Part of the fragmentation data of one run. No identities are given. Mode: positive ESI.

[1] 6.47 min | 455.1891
455.188 100
452.313 7
388.850 7
373.257 6
371.156 8
321.964 6
279.018 6
274.836 6
273.128 10
271.164 7
271.137 7
270.091 8
269.129 9
264.148 6
246.000 7
235.110 7
220.129 6
189.022 7
180.069 6
172.097 7
166.902 8
144.107 8

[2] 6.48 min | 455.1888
455.188 100
387.217 6
337.191 6
331.212 6
321.875 7
313.231 6
297.840 7
254.080 7
252.833 7
249.151 7
245.072 7
235.086 6
219.080 6
210.188 11
200.928 6
198.083 6
193.062 7
186.926 6
184.914 6
172.098 12
134.044 7
128.115 7

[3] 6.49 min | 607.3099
459.249 22
451.303 11
398.217 27
397.212 45
371.193 13
353.183 12
342.152 12
341.153 12
315.132 20
298.124 20
297.122 100
281.117 13
241.058 12
194.099 20
193.097 58
193.061 27
167.084 17
151.076 11
149.071 54
123.082 39
103.077 12
101.062 11

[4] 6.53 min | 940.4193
940.420 100
937.960 10
937.371 18
865.899 12
824.802 12
801.788 10
779.341 15
777.808 11
755.137 10
731.681 10
660.789 11
649.287 15
598.293 12
477.247 12
433.211 23
268.981 10
261.138 18
254.107 17
179.113 12
172.095 28
158.086 15
155.069 25

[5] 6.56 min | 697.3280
697.327 100
680.046 1
641.360 1
622.027 1
594.802 1
534.094 1
520.197 2
519.192 3
481.252 2
428.187 1
408.723 1
376.141 1
321.882 1
317.219 1
233.130 1
217.106 2
207.170 1
173.097 2
172.095 1
155.070 2
120.993 1
103.077 2

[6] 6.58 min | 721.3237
718.389 17
651.274 20
495.226 17
474.205 17
435.175 23
433.207 30
421.197 17
389.178 53
365.169 25
316.153 17
297.137 42
261.135 26
259.106 45
217.107 45
208.103 25
193.100 16
175.085 22
173.080 50
155.070 100
149.069 60
123.091 36
111.045 16

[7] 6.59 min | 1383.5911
1383.594 100
1357.085 2
1302.997 2
1194.661 2
1010.388 2
866.422 2
865.410 2
702.782 2
651.315 2
650.316 2
649.304 3
644.016 2
616.052 2
543.240 3
455.163 2
433.209 3
389.183 4
262.139 2
219.082 4
217.104 2
172.097 2
155.077 2

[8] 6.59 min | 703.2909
703.290 100
701.780 7
701.297 16
700.784 13
700.287 34
700.059 6
692.805 9
644.011 6
584.241 6
489.159 6
477.231 5
361.115 11
344.128 6
317.085 5
291.074 5
273.060 9
251.080 10
245.094 6
219.075 15
217.108 11
155.071 31
111.044 11

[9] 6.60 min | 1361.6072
1361.602 47
1081.509 24
1039.448 27
866.411 27
865.401 62
821.367 24
693.343 23
651.276 27
650.309 25
649.306 46
497.209 31
435.178 27
433.206 91
389.180 57
325.144 23
281.112 26
262.136 24
261.134 41
219.076 73
217.107 97
173.080 58
155.070 100

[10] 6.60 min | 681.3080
608.261 10
477.231 10
434.208 9
433.200 19
389.179 21
371.176 9
325.137 12
316.155 12
261.187 9
261.130 24
240.112 11
220.079 10
219.078 34
218.114 21
217.108 57
208.102 11
199.096 10
173.082 51
172.095 11
156.075 18
155.070 100
111.044 31

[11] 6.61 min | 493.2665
493.266 60
395.186 5
394.180 31
393.178 100
351.207 5
350.194 7
349.192 9
341.237 3
87.045 3

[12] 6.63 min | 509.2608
509.260 100
395.178 2
394.185 8
393.178 27
393.100 2
385.962 2
351.210 2
350.196 5
349.188 12
349.075 2
331.126 2
309.162 2
307.110 2
294.193 2
283.101 2
211.103 2
208.104 2
204.020 2
167.018 2
155.073 2
141.128 2
87.045 2

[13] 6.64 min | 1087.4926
1087.491 100
1068.509 1
1067.518 1
1066.507 2
1012.121 1
1006.310 1
924.055 1
892.242 1
848.523 1
772.666 1
764.667 1
650.311 1
632.039 1
552.736 1
537.223 1
509.291 1
365.166 1
345.158 1
237.117 1
217.107 2
173.079 1
156.073 1

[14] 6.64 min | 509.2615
509.260 100
499.132 2
395.803 2
395.183 3
394.178 12
393.177 33
375.167 4
352.773 2
350.189 3
349.188 18
346.139 2
331.123 2
318.841 2
305.176 2
281.124 2
260.878 2
258.923 2
240.090 2
177.020 2
172.097 2
149.069 2
107.971 3

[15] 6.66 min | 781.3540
781.349 100
778.349 12
770.868 16
770.364 14
737.826 11
737.331 11
555.242 13
554.251 11
433.205 14
426.198 14
294.838 10
289.033 10
285.011 13
217.107 27
173.080 34
156.076 18
155.071 31
137.060 11
135.052 11
133.086 11
111.048 21
89.060 15

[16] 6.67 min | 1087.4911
1087.491 100
1067.508 1
1066.512 1
173.081 1
155.071 1

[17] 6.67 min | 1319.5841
1319.587 100
1316.628 1
1314.607 1
1299.614 1
1298.601 2
1297.602 1
669.273 1
668.782 1
668.284 1
433.206 1
389.182 1
217.107 1
155.071 1

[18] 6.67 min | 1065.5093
1065.509 91
633.308 13
605.280 20
443.225 15
434.214 9
433.208 33
417.210 13
390.174 16
389.180 80
371.166 10
261.132 14
245.136 19
227.129 18
218.111 12
217.108 100
199.098 11
183.102 18
174.082 10
173.081 62
155.071 97
129.054 9
111.046 17

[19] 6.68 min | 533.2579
433.203 9
389.183 14
308.164 14
261.138 18
252.125 6
217.107 30
208.101 27
200.103 9
183.104 15
175.087 10
174.084 12
173.081 54
158.078 10
157.075 10
156.075 7
155.070 100
149.071 19
127.076 9
123.089 15
111.043 40
101.062 14
89.062 7

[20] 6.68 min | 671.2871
671.287 100
669.781 4
669.281 17
668.781 17
668.278 23
661.301 3
660.799 7
660.292 8
646.265 3
538.209 4
444.194 4
430.164 3
361.119 6
322.119 3
291.074 5
273.065 7
251.080 8
217.107 6
173.081 7
156.075 5
155.071 38
111.044 4

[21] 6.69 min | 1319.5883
1319.589 100
1299.612 1
1298.611 1
1297.599 1
669.283 1
668.783 2
668.280 3
649.302 1
433.209 1
217.108 1
155.070 2

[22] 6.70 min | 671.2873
671.287 100
669.282 15
668.783 16
668.277 23
660.799 6
660.295 3
646.762 5
552.249 5
489.161 4
471.147 3
466.710 3
444.195 5
430.161 4
361.115 12
291.075 5
273.063 6
251.080 10
217.108 9
173.081 11
156.074 6
155.071 50
111.045 8

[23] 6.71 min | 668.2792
668.278 56
660.798 9
660.295 17
646.267 8
552.243 7
538.214 7
489.166 8
444.198 8
433.203 9
430.165 8
361.117 27
358.158 7
322.118 8
291.074 9
273.065 14
251.080 16
217.106 16
199.094 7
173.081 19
155.071 100
127.075 6
111.044 21

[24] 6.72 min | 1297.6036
1297.604 54
1254.588 7
1253.575 7
866.404 7
865.406 11
650.306 9
649.302 22
605.278 13
434.208 10
433.208 41
390.186 6
389.179 21
371.172 6
345.155 6
261.134 7
218.110 8
217.108 54
199.097 6
173.082 26
156.075 14
155.071 100
111.044 8

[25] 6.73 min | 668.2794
668.277 67
660.790 12
660.295 9
646.269 10
552.758 10
489.168 11
466.215 10
430.667 16
430.164 14
362.121 14
361.119 28
327.138 10
322.125 11
291.075 14
273.067 12
251.080 21
217.106 26
174.085 9
173.080 15
156.074 17
155.071 100
111.045 13

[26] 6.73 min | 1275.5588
1275.564 100
1259.665 7
987.566 6
973.111 6
887.412 6
840.285 6
757.909 6
673.313 6
671.292 8
642.352 6
509.100 6
498.129 6
433.195 8
345.163 5
254.101 10
217.106 8
187.062 7
173.078 6
155.069 7
153.065 6
132.983 7
129.098 6

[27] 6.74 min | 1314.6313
1300.581 23
1299.600 41
1298.617 56
1297.609 42
1253.566 26
1166.544 16
921.561 16
865.425 14
839.219 13
739.446 13
671.297 13
668.303 15
652.891 13
649.301 14
434.202 19
433.207 48
404.186 13
389.174 21
217.108 36
173.037 13
156.073 20
155.069 100

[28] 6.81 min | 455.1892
455.188 100
381.169 7
345.178 7
322.835 8
276.926 9
230.149 9
228.127 8
211.074 8
193.060 20
190.131 7
186.114 7
176.087 7
173.129 7
172.100 9
168.888 8
159.113 7
157.105 8
155.078 7
149.074 7
141.126 8
124.941 7
123.086 13

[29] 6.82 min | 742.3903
740.398 38
700.917 30
474.199 25
468.812 25
467.212 25
443.171 26
404.090 25
352.120 26
317.991 27
285.008 26
271.144 36
269.983 26
268.971 36
267.012 31
177.120 27
173.081 29
163.110 26
155.067 54
140.110 25
129.081 28
103.075 100
101.085 26

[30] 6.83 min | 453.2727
386.806 9
371.199 13
371.078 9
316.129 15
315.133 28
297.122 10
281.244 8
277.145 8
271.165 13
248.894 10
226.879 7
194.995 8
194.064 16
193.061 100
175.051 33
173.027 10
172.110 8
164.023 8
162.070 8
153.934 10
147.056 9
123.080 68

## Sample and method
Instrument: maXis
Study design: Background analysis of catchall buccal swabs, run without human sample material, to characterise chemical background from the swab itself. Swab extracts and zero-volume injections were analysed by positive-mode LC-MS/MS.
Sample: run type: blank; method: C18 reversed phase, positive mode, LC-MS/MS, maXis Impact
Study: Swab background analysis of catchall buccal swabs
Tags: Swab background
